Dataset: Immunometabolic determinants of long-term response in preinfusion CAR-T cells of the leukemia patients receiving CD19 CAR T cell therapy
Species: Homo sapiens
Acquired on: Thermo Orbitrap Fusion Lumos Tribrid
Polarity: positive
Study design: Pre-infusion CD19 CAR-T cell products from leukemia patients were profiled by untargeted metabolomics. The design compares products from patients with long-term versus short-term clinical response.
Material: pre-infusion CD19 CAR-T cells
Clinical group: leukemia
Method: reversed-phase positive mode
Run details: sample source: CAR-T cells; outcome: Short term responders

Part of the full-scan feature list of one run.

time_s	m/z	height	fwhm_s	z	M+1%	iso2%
315	659.748	5.6e5	3	-	-	-
315	1224.668	3.3e5	4	-	-	-
315	659.671	3.2e5	3	-	-	-
315	123.117	2.8e5	4	-	-	-
315	768.970	2.1e5	3	-	-	-
315	578.338	1.7e5	3	-	-	-
315	660.057	1.7e5	3	-	-	-
315	253.141	1.5e5	6	-	-	-
316	769.243	3.9e5	5	-	-	-
316	1428.442	2.4e5	4	-	-	-
316	718.146	1.7e5	2	-	-	-
316	608.386	5.0e5	3	1	33	-
316	780.066	3.0e5	4	-	-	-
317	659.980	2.3e5	5	-	-	-
317	390.071	1.8e5	3	-	-	-
317	169.086	7.8e5	6	1	10	-
317	232.191	5.4e5	3	-	-	-
318	1057.331	2.2e5	3	-	-	-
318	1057.198	2.2e5	4	-	-	-
318	932.999	1.9e5	2	-	-	-
318	592.317	1.8e5	3	-	-	-
318	991.060	1.7e5	4	-	-	-
318	991.250	1.7e5	5	-	-	-
319	264.160	1.8e5	3	-	-	-
320	1057.132	1.7e5	3	-	-	-
320	991.125	1.6e5	4	-	-	-
320	1132.713	1.5e5	5	-	-	-
320	218.211	1.0e6	3	1	11	-
320	652.412	4.6e5	3	1	32	-
320	991.375	2.3e5	5	-	-	-
320	991.312	2.1e5	4	-	-	-
320	933.060	2.0e5	2	-	-	-
320	1132.784	1.5e5	4	-	-	-
321	284.207	8.8e5	3	1	13	-
322	192.102	1.4e6	6	1	11	-
323	636.344	1.5e5	3	-	-	-
324	696.437	1.6e5	3	-	-	-
325	113.964	5.8e5	75	-	-	-
326	213.112	1.7e5	7	-	-	-
327	253.105	1.5e5	5	-	-	-
